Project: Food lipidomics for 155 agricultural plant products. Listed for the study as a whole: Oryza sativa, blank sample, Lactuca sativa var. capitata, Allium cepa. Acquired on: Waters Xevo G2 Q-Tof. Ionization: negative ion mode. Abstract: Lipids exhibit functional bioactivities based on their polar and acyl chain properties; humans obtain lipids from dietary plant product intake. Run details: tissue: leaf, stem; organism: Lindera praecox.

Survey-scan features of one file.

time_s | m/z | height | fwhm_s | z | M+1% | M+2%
698 | 146.964 | 4.1e2 | 4 | - | - | -
698 | 197.807 | 3.5e2 | 3 | - | - | -
698 | 148.050 | 1.6e2 | 5 | - | - | -
699 | 187.941 | 3.1e2 | 2 | - | - | -
699 | 123.053 | 2.2e2 | 2 | - | - | -
699 | 255.821 | 3.2e2 | 1 | - | - | -
699 | 146.880 | 1.9e2 | 2 | - | - | -
700 | 135.023 | 1.4e2 | 3 | - | - | -
700 | 195.808 | 3.1e2 | 2 | - | - | -
700 | 672.474 | 2.7e2 | 2 | - | - | -
700 | 696.473 | 2.1e2 | 3 | - | - | -
700 | 320.717 | 3.5e2 | 2 | - | - | -
700 | 134.035 | 2.0e2 | 2 | - | - | -
700 | 101.934 | 1.6e2 | 2 | - | - | -
700 | 670.463 | 1.5e2 | 5 | - | - | -
701 | 142.883 | 3.4e2 | 2 | - | - | -
701 | 221.842 | 2.4e2 | 2 | - | - | -
701 | 181.935 | 1.4e2 | 3 | - | - | -
701 | 187.945 | 1.6e2 | 2 | - | - | -
701 | 299.203 | 6.1e2 | 9 | - | - | -
701 | 697.472 | 1.5e2 | 2 | - | - | -
702 | 144.879 | 2.7e2 | 3 | - | - | -
702 | 106.040 | 2.2e2 | 2 | - | - | -
702 | 187.938 | 2.0e2 | 3 | - | - | -
702 | 239.130 | 1.4e2 | 3 | - | - | -
703 | 485.281 | 1.6e2 | 2 | - | - | -
703 | 669.451 | 2.9e2 | 6 | - | - | -
704 | 695.466 | 3.9e2 | 3 | - | - | -
704 | 694.455 | 1.6e2 | 2 | - | - | -
704 | 324.716 | 1.4e2 | 3 | - | - | -
704 | 447.091 | 1.3e2 | 8 | - | - | -
704 | 138.021 | 2.0e2 | 2 | - | - | -
704 | 320.721 | 2.0e2 | 2 | - | - | -
705 | 935.915 | 6.2e2 | 4 | 1 | 63 | -
705 | 938.542 | 1.7e2 | 2 | - | - | -
705 | 937.544 | 1.5e2 | 2 | - | - | -
705 | 109.039 | 6.8e2 | 6 | - | - | -
705 | 951.507 | 1.3e2 | 4 | - | - | -
705 | 144.880 | 3.8e2 | 4 | - | - | -
705 | 195.807 | 3.1e2 | 1 | - | - | -
705 | 756.450 | 1.7e2 | 1 | - | - | -
706 | 320.712 | 5.1e2 | 2 | - | - | -
706 | 106.040 | 2.3e2 | 1 | - | - | -
706 | 199.803 | 2.1e2 | 5 | - | - | -
706 | 430.630 | 2.7e2 | 2 | - | - | -
706 | 142.883 | 1.7e2 | 2 | - | - | -
706 | 691.418 | 1.7e2 | 2 | - | - | -
706 | 485.274 | 1.4e2 | 2 | - | - | -
706 | 936.911 | 2.9e2 | 3 | - | - | -
706 | 159.974 | 2.4e2 | 2 | - | - | -
706 | 137.008 | 1.8e2 | 3 | - | - | -
707 | 146.967 | 3.6e2 | 2 | - | - | -
707 | 695.458 | 3.4e2 | 3 | - | - | -
707 | 195.811 | 2.2e2 | 2 | - | - | -
707 | 201.955 | 1.9e2 | 2 | - | - | -
707 | 494.111 | 2.1e2 | 2 | - | - | -
707 | 197.809 | 4.7e2 | 4 | - | - | -
708 | 144.880 | 2.6e2 | 1 | - | - | -
708 | 134.892 | 1.6e2 | 2 | - | - | -
708 | 139.006 | 1.5e2 | 2 | - | - | -
708 | 142.878 | 1.3e2 | 3 | - | - | -
708 | 286.752 | 1.6e2 | 1 | - | - | -
709 | 694.450 | 3.0e2 | 2 | - | - | -
709 | 187.938 | 2.6e2 | 5 | - | - | -
709 | 320.717 | 3.1e2 | 4 | - | - | -
710 | 221.842 | 3.2e2 | 2 | - | - | -
710 | 288.747 | 2.2e2 | 3 | - | - | -
710 | 344.183 | 2.2e2 | 2 | - | - | -
711 | 697.478 | 2.2e2 | 2 | - | - | -
711 | 144.877 | 3.2e2 | 2 | - | - | -
711 | 144.885 | 3.1e2 | 2 | - | - | -
711 | 257.816 | 1.6e2 | 2 | - | - | -
711 | 201.957 | 2.3e2 | 2 | - | - | -
711 | 319.226 | 2.0e2 | 2 | - | - | -
711 | 100.931 | 5.0e2 | 2 | - | - | -
711 | 935.908 | 1.9e2 | 3 | - | - | -
711 | 162.840 | 1.5e2 | 2 | - | - | -
712 | 303.938 | 3.3e2 | 2 | - | - | -
712 | 142.881 | 2.6e2 | 6 | - | - | -
712 | 195.812 | 2.8e2 | 2 | - | - | -
712 | 137.034 | 2.2e2 | 1 | - | - | -
712 | 938.551 | 1.5e2 | 1 | - | - | -
712 | 139.006 | 1.3e2 | 3 | - | - | -
713 | 136.049 | 2.1e2 | 2 | - | - | -
713 | 951.503 | 1.8e2 | 3 | - | - | -
713 | 199.803 | 2.6e2 | 3 | - | - | -
713 | 121.039 | 2.4e2 | 1 | - | - | -
713 | 112.999 | 2.0e2 | 3 | - | - | -
713 | 157.930 | 1.6e2 | 2 | - | - | -
713 | 447.089 | 1.5e2 | 3 | - | - | -
713 | 669.447 | 5.2e2 | 2 | - | - | -
713 | 197.806 | 4.8e2 | 6 | - | - | -
713 | 160.843 | 1.5e2 | 1 | - | - | -
714 | 952.519 | 2.2e2 | 1 | - | - | -
714 | 123.056 | 1.5e2 | 4 | - | - | -
714 | 935.918 | 1.4e2 | 2 | - | - | -
714 | 195.806 | 3.7e2 | 1 | - | - | -
714 | 937.531 | 2.0e2 | 4 | - | - | -
714 | 219.846 | 4.5e2 | 5 | - | - | -
714 | 261.889 | 1.6e2 | 2 | - | - | -
714 | 146.965 | 5.5e2 | 1 | - | - | -
715 | 162.895 | 2.9e2 | 3 | - | - | -
715 | 324.714 | 1.4e2 | 3 | - | - | -
715 | 119.947 | 2.7e2 | 2 | - | - | -
715 | 195.814 | 2.4e2 | 1 | - | - | -
715 | 696.461 | 2.4e2 | 3 | 1 | 44 | -
716 | 197.810 | 4.8e2 | 4 | - | - | -
716 | 221.847 | 2.3e2 | 4 | - | - | -
716 | 671.464 | 7.0e2 | 4 | - | - | -
716 | 101.933 | 2.4e2 | 3 | - | - | -
716 | 187.939 | 2.3e2 | 2 | - | - | -
716 | 159.975 | 1.8e2 | 3 | - | - | -
716 | 120.055 | 2.3e2 | 3 | - | - | -
716 | 148.051 | 1.8e2 | 2 | - | - | -
716 | 299.195 | 5.7e2 | 3 | - | - | -
716 | 138.020 | 1.5e2 | 2 | - | - | -
717 | 219.840 | 2.7e2 | 2 | - | - | -
717 | 756.439 | 1.5e2 | 2 | - | - | -
717 | 158.975 | 7.7e2 | 11 | - | - | -
717 | 144.882 | 3.1e2 | 3 | - | - | -
717 | 199.809 | 2.5e2 | 4 | - | - | -
717 | 157.931 | 2.3e2 | 2 | - | - | -
718 | 938.536 | 1.3e2 | 2 | - | - | -
718 | 189.858 | 1.6e2 | 2 | - | - | -
718 | 219.845 | 3.9e2 | 3 | - | - | -
718 | 322.717 | 2.8e2 | 5 | - | - | -
718 | 144.877 | 2.8e2 | 2 | - | - | -
719 | 320.715 | 2.9e2 | 10 | - | - | -
719 | 139.005 | 2.3e2 | 2 | - | - | -
719 | 150.069 | 1.4e2 | 3 | - | - | -
719 | 221.846 | 2.0e2 | 2 | - | - | -
719 | 134.035 | 1.7e2 | 5 | - | - | -
719 | 100.938 | 3.3e2 | 2 | - | - | -
719 | 695.461 | 2.6e2 | 3 | - | - | -
720 | 243.903 | 2.5e2 | 3 | - | - | -
720 | 199.805 | 3.2e2 | 3 | - | - | -
720 | 136.053 | 1.9e2 | 2 | - | - | -
720 | 169.875 | 1.3e2 | 1 | - | - | -
721 | 696.469 | 3.6e2 | 2 | - | - | -
721 | 197.807 | 3.4e2 | 4 | - | - | -
721 | 219.841 | 3.2e2 | 1 | - | - | -
721 | 195.810 | 2.8e2 | 5 | - | - | -
721 | 139.008 | 2.2e2 | 1 | - | - | -
721 | 318.720 | 1.5e2 | 4 | - | - | -
721 | 939.549 | 1.3e2 | 2 | - | - | -
722 | 162.894 | 1.9e2 | 2 | - | - | -
723 | 123.057 | 1.3e2 | 2 | - | - | -
723 | 671.462 | 5.9e2 | 3 | - | - | -
723 | 255.825 | 1.5e2 | 4 | - | - | -
723 | 144.879 | 8.1e2 | 1 | - | - | -
723 | 322.715 | 3.9e2 | 5 | - | - | -
723 | 142.884 | 3.8e2 | 2 | - | - | -
723 | 146.965 | 3.8e2 | 3 | - | - | -
723 | 219.844 | 4.2e2 | 4 | - | - | -
723 | 938.535 | 2.0e2 | 3 | - | - | -
723 | 110.034 | 1.8e2 | 2 | - | - | -
723 | 127.052 | 1.4e2 | 2 | - | - | -
724 | 123.053 | 2.0e2 | 1 | - | - | -
724 | 691.437 | 1.7e2 | 2 | - | - | -
724 | 221.842 | 2.4e2 | 3 | - | - | -
724 | 101.933 | 2.0e2 | 3 | - | - | -
724 | 199.803 | 1.7e2 | 4 | - | - | -
724 | 697.480 | 1.3e2 | 1 | - | - | -
725 | 159.977 | 2.0e2 | 2 | - | - | -
725 | 669.453 | 2.5e2 | 4 | - | - | -
725 | 261.891 | 2.1e2 | 2 | - | - | -
726 | 756.444 | 2.0e2 | 2 | - | - | -
726 | 734.460 | 1.5e2 | 2 | - | - | -
726 | 401.924 | 1.9e2 | 2 | - | - | -
727 | 146.964 | 5.1e2 | 2 | - | - | -
727 | 219.848 | 2.9e2 | 2 | - | - | -
727 | 121.043 | 2.1e2 | 2 | - | - | -
727 | 695.471 | 4.6e2 | 3 | - | - | -
727 | 673.478 | 2.0e2 | 2 | - | - | -
728 | 693.450 | 2.0e2 | 4 | - | - | -
728 | 123.052 | 1.8e2 | 2 | - | - | -
728 | 670.457 | 2.0e2 | 2 | - | - | -
728 | 127.054 | 1.7e2 | 2 | - | - | -
729 | 159.891 | 1.9e2 | 2 | - | - | -
729 | 142.883 | 3.9e2 | 4 | - | - | -
729 | 696.466 | 2.4e2 | 1 | - | - | -
729 | 344.185 | 2.2e2 | 1 | - | - | -
730 | 669.441 | 2.5e2 | 3 | - | - | -
730 | 671.463 | 5.8e2 | 5 | - | - | -
730 | 780.443 | 1.5e2 | 2 | - | - | -
731 | 199.804 | 2.8e2 | 3 | - | - | -
731 | 257.822 | 2.8e2 | 2 | - | - | -
731 | 138.020 | 1.7e2 | 2 | - | - | -
731 | 148.049 | 1.3e2 | 3 | - | - | -
731 | 195.807 | 2.3e2 | 2 | - | - | -
732 | 121.043 | 1.4e2 | 4 | - | - | -
732 | 672.470 | 2.5e2 | 3 | - | - | -
732 | 695.456 | 7.9e2 | 1 | - | - | -
732 | 180.837 | 7.5e2 | 5 | - | - | -
732 | 139.005 | 2.4e2 | 1 | - | - | -
732 | 428.624 | 1.3e2 | 2 | - | - | -
733 | 221.846 | 4.6e2 | 1 | - | - | -
733 | 138.031 | 4.0e2 | 2 | - | - | -
733 | 159.968 | 1.9e2 | 2 | - | - | -
734 | 219.843 | 5.3e2 | 3 | - | - | -
734 | 669.453 | 3.1e2 | 2 | - | - | -
734 | 162.894 | 2.1e2 | 1 | - | - | -
734 | 142.883 | 3.5e2 | 7 | - | - | -
734 | 320.722 | 3.3e2 | 2 | - | - | -
734 | 124.051 | 1.6e2 | 2 | - | - | -
735 | 137.006 | 1.4e2 | 3 | - | - | -
735 | 320.704 | 5.0e2 | 2 | - | - | -
735 | 123.055 | 2.1e2 | 4 | - | - | -
736 | 195.810 | 2.4e2 | 2 | - | - | -
737 | 146.877 | 1.5e2 | 2 | - | - | -
737 | 144.881 | 4.4e2 | 4 | - | - | -
737 | 102.934 | 1.8e2 | 2 | - | - | -
737 | 318.715 | 1.8e2 | 2 | - | - | -
737 | 191.860 | 1.6e2 | 3 | - | - | -
738 | 243.950 | 1.9e2 | 2 | - | - | -
738 | 257.819 | 1.6e2 | 3 | - | - | -
738 | 320.713 | 2.9e2 | 2 | - | - | -
738 | 106.042 | 1.4e2 | 2 | - | - | -
738 | 322.711 | 5.5e2 | 5 | - | - | -
738 | 669.450 | 4.9e2 | 2 | - | - | -
739 | 158.972 | 6.5e2 | 4 | - | - | -
739 | 139.005 | 2.3e2 | 2 | - | - | -
739 | 101.935 | 1.7e2 | 2 | - | - | -
739 | 219.847 | 3.1e2 | 3 | - | - | -
739 | 299.200 | 5.9e2 | 11 | - | - | -
740 | 695.462 | 3.0e2 | 3 | - | - | -
740 | 146.965 | 4.4e2 | 5 | - | - | -
740 | 199.804 | 3.1e2 | 1 | - | - | -
740 | 110.034 | 1.8e2 | 2 | - | - | -
740 | 734.456 | 1.8e2 | 2 | - | - | -
741 | 100.936 | 5.8e2 | 1 | - | - | -
741 | 696.480 | 3.2e2 | 1 | - | - | -
741 | 286.751 | 2.0e2 | 1 | - | - | -
741 | 182.837 | 1.6e2 | 2 | - | - | -
741 | 691.439 | 1.5e2 | 1 | - | - | -
742 | 109.038 | 5.1e2 | 3 | - | - | -
742 | 669.448 | 3.4e2 | 3 | 1 | 60 | -
742 | 130.038 | 1.5e2 | 2 | - | - | -
742 | 693.437 | 2.4e2 | 1 | - | - | -
742 | 107.027 | 1.7e2 | 2 | - | - | -
742 | 672.475 | 1.6e2 | 2 | - | - | -
742 | 697.472 | 1.6e2 | 3 | - | - | -
743 | 195.810 | 3.5e2 | 3 | - | - | -
743 | 187.941 | 2.2e2 | 1 | - | - | -
743 | 130.045 | 1.9e2 | 3 | - | - | -
743 | 142.880 | 3.3e2 | 2 | - | - | -
744 | 671.461 | 7.9e2 | 7 | - | - | -
744 | 320.715 | 3.4e2 | 2 | - | - | -
744 | 221.842 | 2.5e2 | 2 | - | - | -
744 | 219.844 | 3.6e2 | 3 | - | - | -
744 | 187.938 | 3.6e2 | 1 | - | - | -
744 | 159.979 | 1.7e2 | 2 | - | - | -
744 | 180.839 | 5.9e2 | 4 | - | - | -
744 | 197.808 | 4.3e2 | 4 | - | - | -
744 | 322.716 | 3.1e2 | 2 | - | - | -
744 | 673.477 | 1.5e2 | 2 | - | - | -
744 | 148.051 | 1.5e2 | 7 | - | - | -
745 | 695.452 | 7.1e2 | 3 | - | - | -
745 | 324.712 | 3.0e2 | 2 | - | - | -
745 | 180.841 | 6.8e2 | 3 | - | - | -
745 | 255.820 | 1.3e2 | 2 | - | - | -
745 | 318.721 | 2.1e2 | 3 | - | - | -
745 | 146.967 | 2.3e2 | 2 | - | - | -
746 | 669.453 | 3.2e2 | 3 | - | - | -
747 | 199.806 | 2.4e2 | 3 | - | - | -
747 | 180.838 | 8.3e2 | 3 | - | - | -
747 | 139.046 | 4.2e2 | 2 | - | - | -
747 | 695.461 | 4.2e2 | 3 | - | - | -
748 | 106.045 | 1.7e2 | 1 | - | - | -
748 | 693.433 | 3.6e2 | 3 | - | - | -
748 | 324.716 | 2.0e2 | 3 | - | - | -
749 | 146.969 | 6.0e2 | 2 | - | - | -
749 | 937.522 | 1.6e2 | 2 | - | - | -
749 | 322.714 | 3.2e2 | 4 | - | - | -
749 | 142.883 | 3.2e2 | 8 | - | - | -
749 | 673.470 | 1.8e2 | 2 | - | - | -
750 | 180.842 | 7.4e2 | 5 | - | - | -
750 | 671.457 | 4.8e2 | 3 | - | - | -
750 | 696.461 | 1.5e2 | 2 | - | - | -
750 | 127.051 | 2.7e2 | 2 | - | - | -
750 | 286.753 | 1.6e2 | 2 | - | - | -
751 | 197.803 | 3.1e2 | 5 | - | - | -
751 | 320.718 | 3.1e2 | 5 | - | - | -
751 | 219.842 | 3.5e2 | 2 | - | - | -
751 | 134.034 | 2.8e2 | 2 | - | - | -
751 | 964.944 | 1.8e2 | 3 | - | - | -
751 | 144.880 | 5.8e2 | 2 | - | - | -
751 | 195.812 | 4.3e2 | 2 | - | - | -
751 | 119.944 | 1.5e2 | 3 | - | - | -
752 | 148.050 | 1.4e2 | 2 | - | - | -
752 | 261.886 | 1.6e2 | 2 | - | - | -
752 | 146.966 | 6.1e2 | 2 | - | - | -
752 | 695.468 | 5.8e2 | 2 | - | - | -
752 | 129.019 | 2.2e2 | 2 | - | - | -
753 | 221.847 | 2.1e2 | 4 | - | - | -
753 | 322.720 | 7.5e2 | 3 | - | - | -
753 | 963.944 | 1.9e2 | 2 | - | - | -
754 | 693.436 | 1.8e2 | 2 | - | - | -
754 | 120.059 | 1.5e2 | 2 | - | - | -
754 | 671.468 | 6.1e2 | 3 | - | - | -
754 | 299.197 | 3.5e2 | 2 | - | - | -
754 | 158.975 | 6.1e2 | 7 | - | - | -
754 | 219.840 | 3.6e2 | 4 | - | - | -
754 | 734.459 | 1.4e2 | 3 | - | - | -
754 | 197.805 | 3.0e2 | 3 | - | - | -
755 | 670.451 | 1.6e2 | 2 | - | - | -
755 | 696.459 | 1.9e2 | 3 | - | - | -
755 | 937.533 | 1.8e2 | 2 | - | - | -
755 | 123.055 | 1.5e2 | 4 | - | - | -
755 | 318.711 | 3.5e2 | 1 | - | - | -
756 | 142.881 | 2.5e2 | 3 | - | - | -
756 | 124.053 | 2.0e2 | 4 | - | - | -
756 | 255.820 | 4.4e2 | 2 | - | - | -
756 | 320.717 | 3.6e2 | 2 | - | - | -
756 | 106.042 | 1.9e2 | 2 | - | - | -
756 | 673.472 | 1.4e2 | 3 | - | - | -
757 | 324.721 | 2.0e2 | 2 | - | - | -
758 | 669.452 | 5.0e2 | 5 | - | - | -
758 | 137.009 | 1.9e2 | 2 | - | - | -
758 | 697.464 | 1.8e2 | 1 | - | - | -
758 | 221.841 | 2.3e2 | 2 | - | - | -
758 | 756.445 | 1.7e2 | 2 | - | - | -
758 | 123.052 | 1.5e2 | 2 | - | - | -
758 | 299.197 | 3.4e2 | 3 | - | - | -
759 | 162.891 | 1.8e2 | 2 | - | - | -
759 | 696.465 | 2.8e2 | 5 | 1 | 41 | -
760 | 144.881 | 5.8e2 | 2 | - | - | -
760 | 693.446 | 4.0e2 | 3 | - | - | -
760 | 122.034 | 1.6e2 | 2 | - | - | -
761 | 136.052 | 1.5e2 | 2 | - | - | -
761 | 447.088 | 1.3e2 | 3 | - | - | -
761 | 187.936 | 1.3e2 | 4 | - | - | -
762 | 221.839 | 2.8e2 | 3 | - | - | -
762 | 324.706 | 2.5e2 | 2 | - | - | -
762 | 144.882 | 3.2e2 | 2 | - | - | -
762 | 106.039 | 2.6e2 | 3 | - | - | -
762 | 146.966 | 4.5e2 | 4 | - | - | -
762 | 157.929 | 2.8e2 | 4 | - | - | -
762 | 673.468 | 4.5e2 | 2 | - | - | -
762 | 123.056 | 1.8e2 | 2 | - | - | -
763 | 187.943 | 2.7e2 | 2 | - | - | -
763 | 694.455 | 2.1e2 | 2 | - | - | -
763 | 146.964 | 4.2e2 | 3 | - | - | -
763 | 162.893 | 1.3e2 | 3 | - | - | -
763 | 197.811 | 1.8e2 | 1 | - | - | -
764 | 320.716 | 6.2e2 | 1 | - | - | -
764 | 697.471 | 2.8e2 | 3 | - | - | -
764 | 695.466 | 7.8e2 | 2 | - | - | -
764 | 672.468 | 4.3e2 | 3 | - | - | -
764 | 673.480 | 3.5e2 | 4 | - | - | -
764 | 243.899 | 2.3e2 | 7 | - | - | -
764 | 261.898 | 1.9e2 | 2 | - | - | -
764 | 214.877 | 1.8e2 | 2 | - | - | -
765 | 257.821 | 1.5e2 | 2 | - | - | -
765 | 693.443 | 3.7e2 | 2 | - | - | -
765 | 669.450 | 5.8e2 | 4 | - | - | -
765 | 696.476 | 2.8e2 | 2 | - | - | -
765 | 123.058 | 2.2e2 | 2 | - | - | -
765 | 221.840 | 2.1e2 | 3 | - | - | -
765 | 322.715 | 4.2e2 | 11 | - | - | -
765 | 299.196 | 3.7e2 | 2 | - | - | -
766 | 142.883 | 2.9e2 | 4 | - | - | -
766 | 189.860 | 2.2e2 | 3 | - | - | -
766 | 160.846 | 2.0e2 | 1 | - | - | -
766 | 696.458 | 2.6e2 | 2 | - | - | -
766 | 672.477 | 2.6e2 | 1 | - | - | -
766 | 199.805 | 1.5e2 | 2 | - | - | -
767 | 148.052 | 1.7e2 | 3 | - | - | -
767 | 221.843 | 3.8e2 | 2 | - | - | -
767 | 257.822 | 1.9e2 | 2 | - | - | -
767 | 297.868 | 1.7e2 | 2 | - | - | -
768 | 174.954 | 2.4e2 | 2 | - | - | -
768 | 699.495 | 1.4e2 | 2 | - | - | -
768 | 121.032 | 1.4e2 | 2 | - | - | -
768 | 158.981 | 6.2e2 | 2 | - | - | -
768 | 124.048 | 5.0e2 | 2 | - | - | -
768 | 321.901 | 2.7e2 | 2 | - | - | -
768 | 695.460 | 7.9e2 | 3 | - | - | -
769 | 322.713 | 2.6e2 | 3 | - | - | -
769 | 100.933 | 6.0e2 | 3 | - | - | -
769 | 180.837 | 7.3e2 | 2 | - | - | -
770 | 158.974 | 2.9e2 | 5 | - | - | -
770 | 670.442 | 2.1e2 | 4 | - | - | -
770 | 123.058 | 1.4e2 | 4 | - | - | -
770 | 109.038 | 6.3e2 | 1 | - | - | -
770 | 146.963 | 2.2e2 | 3 | - | - | -
770 | 324.709 | 2.5e2 | 4 | - | - | -
770 | 197.804 | 1.6e2 | 1 | - | - | -
771 | 669.443 | 6.4e2 | 6 | - | - | -
771 | 146.968 | 3.9e2 | 2 | - | - | -
771 | 695.467 | 6.1e2 | 4 | - | - | -
771 | 697.480 | 2.4e2 | 2 | - | - | -
771 | 261.893 | 2.2e2 | 6 | - | - | -
772 | 142.878 | 1.9e2 | 2 | - | - | -
772 | 303.868 | 2.2e2 | 1 | - | - | -
772 | 144.881 | 3.6e2 | 10 | - | - | -
772 | 121.037 | 2.9e2 | 2 | - | - | -
772 | 214.876 | 1.6e2 | 2 | - | - | -
772 | 320.715 | 3.5e2 | 2 | - | - | -
773 | 671.464 | 6.9e2 | 3 | - | - | -
